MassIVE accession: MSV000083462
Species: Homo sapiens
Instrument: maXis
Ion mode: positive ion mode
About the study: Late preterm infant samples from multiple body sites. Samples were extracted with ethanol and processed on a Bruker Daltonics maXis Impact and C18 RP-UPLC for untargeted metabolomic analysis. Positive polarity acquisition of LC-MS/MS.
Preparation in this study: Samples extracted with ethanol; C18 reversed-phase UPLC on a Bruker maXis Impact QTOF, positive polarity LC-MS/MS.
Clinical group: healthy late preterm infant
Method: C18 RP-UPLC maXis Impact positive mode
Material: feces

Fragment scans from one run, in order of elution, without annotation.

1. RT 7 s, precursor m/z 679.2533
337.104 Th, 53
338.109 Th, 9
365.136 Th, 100
366.140 Th, 22

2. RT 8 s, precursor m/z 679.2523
337.104 Th, 58
338.106 Th, 13
365.136 Th, 100
366.140 Th, 19
367.138 Th, 3

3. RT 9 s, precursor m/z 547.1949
233.079 Th, 16
337.104 Th, 100
338.109 Th, 18

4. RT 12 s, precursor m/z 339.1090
95.050 Th, 7
105.033 Th, 58
131.000 Th, 8
149.013 Th, 11
149.058 Th, 10
151.009 Th, 8
163.074 Th, 21
167.021 Th, 7
169.018 Th, 12
191.022 Th, 4
215.021 Th, 7
247.049 Th, 5
337.104 Th, 100
337.194 Th, 6

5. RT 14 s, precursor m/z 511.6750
138.055 Th, 17
168.065 Th, 5
186.076 Th, 4
204.086 Th, 6
245.050 Th, 5
263.061 Th, 6
305.075 Th, 4
347.095 Th, 4
365.106 Th, 100
366.109 Th, 15

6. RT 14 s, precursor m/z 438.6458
96.044 Th, 7
126.054 Th, 17
127.039 Th, 6
138.055 Th, 100
139.057 Th, 8
143.020 Th, 15
144.065 Th, 11
161.029 Th, 18
168.067 Th, 34
169.034 Th, 9
173.031 Th, 9
183.049 Th, 11
185.029 Th, 10
186.076 Th, 25
187.043 Th, 12
197.029 Th, 9
203.040 Th, 13
204.084 Th, 23
215.035 Th, 11
244.066 Th, 12
245.049 Th, 50
246.053 Th, 14
247.046 Th, 8
262.077 Th, 7
263.060 Th, 47
264.065 Th, 12
286.079 Th, 12
305.070 Th, 16

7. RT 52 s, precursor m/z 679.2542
337.105 Th, 54
338.108 Th, 11
365.138 Th, 100
366.141 Th, 22
367.144 Th, 4

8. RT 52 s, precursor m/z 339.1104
105.035 Th, 28
121.067 Th, 5
131.003 Th, 5
163.076 Th, 23
206.093 Th, 5
257.033 Th, 6
337.106 Th, 100

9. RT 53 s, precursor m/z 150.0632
77.039 Th, 27
95.050 Th, 36
105.035 Th, 100
106.038 Th, 8

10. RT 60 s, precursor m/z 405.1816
181.053 Th, 6
199.064 Th, 40
200.066 Th, 4
217.075 Th, 100
218.078 Th, 7
227.059 Th, 7
235.086 Th, 36
236.090 Th, 3
245.070 Th, 78
246.076 Th, 7
263.082 Th, 38
264.087 Th, 5
341.164 Th, 5

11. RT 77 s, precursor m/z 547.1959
233.079 Th, 17
337.106 Th, 100
338.109 Th, 20
339.115 Th, 3

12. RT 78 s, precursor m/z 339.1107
105.033 Th, 56
130.123 Th, 6
163.076 Th, 30
183.097 Th, 5
195.012 Th, 5
217.080 Th, 5
337.106 Th, 100

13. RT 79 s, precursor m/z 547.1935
233.079 Th, 13
337.106 Th, 100
338.110 Th, 22

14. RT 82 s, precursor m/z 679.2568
337.106 Th, 50
338.109 Th, 11
365.137 Th, 100
366.142 Th, 20

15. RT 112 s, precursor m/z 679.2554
337.107 Th, 53
338.111 Th, 12
365.138 Th, 100
366.142 Th, 20

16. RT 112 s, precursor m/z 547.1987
233.080 Th, 14
337.107 Th, 100
338.110 Th, 20

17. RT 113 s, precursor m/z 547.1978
233.080 Th, 15
337.107 Th, 100
338.109 Th, 20

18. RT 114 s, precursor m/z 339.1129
105.034 Th, 50
163.077 Th, 31
285.064 Th, 5
337.107 Th, 100

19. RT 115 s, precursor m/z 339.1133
105.035 Th, 28
149.013 Th, 4
151.010 Th, 5
163.079 Th, 18
169.050 Th, 6
215.026 Th, 6
217.045 Th, 5
337.109 Th, 100
339.117 Th, 11

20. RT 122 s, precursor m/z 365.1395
105.034 Th, 12
149.009 Th, 5
167.071 Th, 8
207.057 Th, 10
211.019 Th, 7
215.028 Th, 9
233.069 Th, 9
251.081 Th, 11
277.106 Th, 6
321.125 Th, 14
365.139 Th, 100

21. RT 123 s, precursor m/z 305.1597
105.036 Th, 2
122.039 Th, 1
137.061 Th, 19
138.064 Th, 3
149.062 Th, 1
153.071 Th, 1
155.035 Th, 1
197.012 Th, 1
215.016 Th, 1
223.066 Th, 1
305.160 Th, 100

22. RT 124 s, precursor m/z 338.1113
105.032 Th, 43
131.002 Th, 20
137.062 Th, 19
149.013 Th, 17
149.062 Th, 14
167.024 Th, 17
215.026 Th, 38
338.111 Th, 100

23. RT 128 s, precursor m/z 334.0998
105.034 Th, 28
149.061 Th, 100
150.064 Th, 11

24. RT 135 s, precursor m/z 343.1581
105.035 Th, 94
106.037 Th, 8
125.061 Th, 11
153.056 Th, 32
154.064 Th, 14
163.076 Th, 100
164.080 Th, 10
185.082 Th, 37

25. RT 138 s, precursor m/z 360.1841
105.035 Th, 44
106.040 Th, 3
140.047 Th, 6
149.060 Th, 3
153.058 Th, 5
163.077 Th, 66
164.078 Th, 5
171.068 Th, 6
181.051 Th, 100
182.056 Th, 7

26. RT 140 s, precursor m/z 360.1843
105.035 Th, 39
106.037 Th, 4
140.049 Th, 5
149.058 Th, 3
153.058 Th, 4
155.072 Th, 4
163.076 Th, 64
164.080 Th, 5
171.067 Th, 4
181.051 Th, 100
182.054 Th, 10

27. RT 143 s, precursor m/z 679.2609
337.107 Th, 48
338.112 Th, 11
365.081 Th, 4
365.140 Th, 100
366.143 Th, 18

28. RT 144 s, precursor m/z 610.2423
126.023 Th, 70
208.065 Th, 23
209.135 Th, 21
223.149 Th, 17
227.145 Th, 15
253.163 Th, 13
315.211 Th, 30
316.218 Th, 12
321.223 Th, 48
322.227 Th, 17
331.210 Th, 44
332.212 Th, 12
333.225 Th, 100
334.228 Th, 37
335.238 Th, 14
339.233 Th, 21
349.221 Th, 27
351.235 Th, 56
352.241 Th, 15
446.243 Th, 29
458.240 Th, 85
459.245 Th, 21
464.251 Th, 52
465.258 Th, 20
474.235 Th, 22
476.253 Th, 60
477.259 Th, 11
494.262 Th, 32

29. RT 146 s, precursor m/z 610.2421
126.024 Th, 55
208.065 Th, 31
209.136 Th, 19
223.151 Th, 25
253.160 Th, 14
303.210 Th, 15
315.215 Th, 29
321.224 Th, 51
322.229 Th, 19
331.208 Th, 39
333.225 Th, 100
334.229 Th, 27
335.237 Th, 11
337.109 Th, 13
339.236 Th, 21
349.218 Th, 14
351.236 Th, 52
352.237 Th, 15
446.241 Th, 33
458.241 Th, 68
459.246 Th, 23
460.248 Th, 11
464.252 Th, 48
465.256 Th, 16
476.251 Th, 60
477.259 Th, 19
494.262 Th, 42
495.263 Th, 12

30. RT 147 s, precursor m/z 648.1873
149.061 Th, 12
337.108 Th, 100
338.111 Th, 14
648.189 Th, 3

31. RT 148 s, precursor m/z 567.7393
101.071 Th, 9
121.030 Th, 6
138.057 Th, 6
144.064 Th, 5
167.034 Th, 8
168.065 Th, 6
186.078 Th, 6
197.047 Th, 5
204.088 Th, 6
207.113 Th, 17
214.074 Th, 7
226.119 Th, 5
227.107 Th, 10
234.128 Th, 4
235.109 Th, 6
244.134 Th, 8
251.127 Th, 100
252.130 Th, 21
253.128 Th, 5
256.087 Th, 5
274.096 Th, 25
292.102 Th, 7
337.108 Th, 20
339.114 Th, 5
363.169 Th, 19
365.143 Th, 5
366.141 Th, 5
478.234 Th, 15

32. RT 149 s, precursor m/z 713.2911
101.072 Th, 10
121.028 Th, 7
126.057 Th, 9
167.036 Th, 25
168.066 Th, 6
179.034 Th, 7
186.079 Th, 10
196.062 Th, 7
197.045 Th, 18
204.091 Th, 16
207.114 Th, 16
214.075 Th, 9
215.060 Th, 8
227.104 Th, 16
232.080 Th, 6
235.109 Th, 10
244.132 Th, 10
256.083 Th, 9
274.095 Th, 100
275.097 Th, 12
292.104 Th, 24
363.170 Th, 33
364.174 Th, 7
366.147 Th, 7
397.150 Th, 12
478.234 Th, 24
495.187 Th, 6
501.168 Th, 10

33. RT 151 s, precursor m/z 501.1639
97.031 Th, 1
115.041 Th, 1
125.061 Th, 1
127.040 Th, 1
153.057 Th, 3
154.061 Th, 1
158.995 Th, 1
169.048 Th, 1
177.010 Th, 1
185.083 Th, 14
186.086 Th, 3
203.024 Th, 1
219.022 Th, 1
223.058 Th, 1
232.061 Th, 1
237.029 Th, 1
244.065 Th, 1
259.070 Th, 2
261.113 Th, 1
268.072 Th, 2
275.075 Th, 1
301.066 Th, 1
313.061 Th, 1
317.090 Th, 4
343.072 Th, 1
403.096 Th, 1
471.115 Th, 1
501.165 Th, 100

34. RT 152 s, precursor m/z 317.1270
85.030 Th, 9
105.035 Th, 32
139.077 Th, 6
149.061 Th, 100
150.065 Th, 10
157.088 Th, 9
167.072 Th, 4
175.099 Th, 4
178.064 Th, 4
182.059 Th, 11
194.059 Th, 13
197.084 Th, 12
209.084 Th, 4

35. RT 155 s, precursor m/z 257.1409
105.034 Th, 6
105.071 Th, 27
122.038 Th, 11
133.066 Th, 31
137.061 Th, 100
138.065 Th, 4
163.078 Th, 6
165.092 Th, 13
175.078 Th, 5

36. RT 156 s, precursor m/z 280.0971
92.051 Th, 35
93.056 Th, 4
95.062 Th, 4
108.046 Th, 61
109.048 Th, 5
110.061 Th, 5
122.072 Th, 8
123.079 Th, 4
124.088 Th, 100
125.075 Th, 3
125.091 Th, 10
156.013 Th, 53
157.016 Th, 4
186.035 Th, 16
204.046 Th, 70
205.048 Th, 6
213.116 Th, 22
214.119 Th, 3
280.097 Th, 3

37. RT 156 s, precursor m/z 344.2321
87.046 Th, 3
89.062 Th, 100
90.065 Th, 3
105.035 Th, 61
106.038 Th, 6
107.072 Th, 7
133.087 Th, 96
134.092 Th, 4
153.055 Th, 4
163.078 Th, 60
164.080 Th, 10
177.115 Th, 27
221.141 Th, 4
239.149 Th, 4
246.048 Th, 9
247.056 Th, 4
258.049 Th, 6
291.026 Th, 4
294.052 Th, 6
306.052 Th, 6
327.206 Th, 18
328.215 Th, 6

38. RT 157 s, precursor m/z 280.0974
92.051 Th, 37
93.056 Th, 4
95.062 Th, 5
108.046 Th, 60
109.049 Th, 4
110.061 Th, 6
122.073 Th, 9
123.080 Th, 3
124.088 Th, 100
125.074 Th, 4
125.091 Th, 9
156.013 Th, 48
157.016 Th, 5
186.035 Th, 15
204.046 Th, 60
205.049 Th, 6
213.116 Th, 19
214.119 Th, 3

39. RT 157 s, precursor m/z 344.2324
87.047 Th, 3
89.061 Th, 100
90.064 Th, 6
105.034 Th, 65
106.039 Th, 8
107.072 Th, 3
133.088 Th, 88
134.091 Th, 7
163.077 Th, 71
164.081 Th, 9
177.114 Th, 23
178.116 Th, 4
239.150 Th, 4
246.048 Th, 6
258.051 Th, 4
283.179 Th, 4
306.053 Th, 4
327.204 Th, 12
328.214 Th, 8

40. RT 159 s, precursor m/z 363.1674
105.033 Th, 4
106.039 Th, 2
121.065 Th, 1
163.078 Th, 2
164.079 Th, 2
225.124 Th, 1
247.078 Th, 1
249.168 Th, 1
305.161 Th, 31
306.165 Th, 3
335.059 Th, 1
347.175 Th, 5
363.167 Th, 100

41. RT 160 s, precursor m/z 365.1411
105.034 Th, 10
121.066 Th, 7
147.020 Th, 7
167.028 Th, 6
193.025 Th, 10
195.110 Th, 6
215.020 Th, 6
243.105 Th, 7
285.069 Th, 6
305.163 Th, 35
347.174 Th, 10
353.060 Th, 5
363.166 Th, 100
365.141 Th, 55

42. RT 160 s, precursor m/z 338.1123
105.036 Th, 43
149.016 Th, 27
183.034 Th, 21
338.111 Th, 100

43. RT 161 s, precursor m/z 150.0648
77.040 Th, 22
95.050 Th, 27
105.036 Th, 100
106.040 Th, 11

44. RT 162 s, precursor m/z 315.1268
105.035 Th, 34
149.061 Th, 100
150.065 Th, 12

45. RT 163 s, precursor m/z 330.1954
85.030 Th, 16
95.087 Th, 7
105.034 Th, 28
123.082 Th, 22
144.104 Th, 4
149.061 Th, 100
150.065 Th, 7
151.077 Th, 18
225.117 Th, 3
253.106 Th, 4
330.195 Th, 13

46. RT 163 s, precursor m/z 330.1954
85.030 Th, 11
105.035 Th, 22
123.082 Th, 16
149.061 Th, 100
150.064 Th, 8
151.078 Th, 11
253.109 Th, 3
330.195 Th, 8

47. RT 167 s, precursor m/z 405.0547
106.031 Th, 4
112.022 Th, 17
124.025 Th, 6
124.039 Th, 10
125.005 Th, 39
126.013 Th, 100
127.019 Th, 8
128.010 Th, 5
140.018 Th, 8
141.001 Th, 14
141.049 Th, 5
144.024 Th, 9
156.023 Th, 23
162.013 Th, 8
164.029 Th, 5
167.029 Th, 31
176.030 Th, 8
183.036 Th, 5
210.023 Th, 23
211.026 Th, 6
220.043 Th, 5
227.007 Th, 11
261.032 Th, 11
265.027 Th, 6
277.024 Th, 4
289.038 Th, 12
312.031 Th, 5
364.021 Th, 8

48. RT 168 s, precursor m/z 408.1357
99.003 Th, 5
106.028 Th, 10
112.023 Th, 16
124.040 Th, 21
125.006 Th, 34
126.013 Th, 100
127.018 Th, 19
128.007 Th, 5
141.000 Th, 11
141.051 Th, 6
144.021 Th, 5
156.024 Th, 21
164.031 Th, 7
167.029 Th, 22
168.032 Th, 5
176.031 Th, 8
182.027 Th, 6
210.023 Th, 11
220.044 Th, 5
227.006 Th, 9
250.072 Th, 5
261.028 Th, 6
262.032 Th, 7
312.029 Th, 7
361.229 Th, 6
364.021 Th, 7
365.021 Th, 6
391.197 Th, 10

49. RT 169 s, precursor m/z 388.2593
87.045 Th, 4
89.061 Th, 100
90.064 Th, 6
107.072 Th, 5
133.087 Th, 100
134.090 Th, 6
177.114 Th, 38
178.117 Th, 4
221.141 Th, 4
239.153 Th, 3
283.178 Th, 5
327.206 Th, 4
371.233 Th, 16

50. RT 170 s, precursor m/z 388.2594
89.061 Th, 100
90.064 Th, 3
107.072 Th, 4
133.087 Th, 77
134.091 Th, 5
177.114 Th, 22
221.141 Th, 4
283.178 Th, 4
327.205 Th, 3
371.234 Th, 10

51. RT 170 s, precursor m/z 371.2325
89.061 Th, 100
90.063 Th, 5
99.047 Th, 8
105.071 Th, 5
133.087 Th, 75
149.062 Th, 11
160.045 Th, 19
177.113 Th, 12
215.023 Th, 5
227.062 Th, 5
245.074 Th, 8
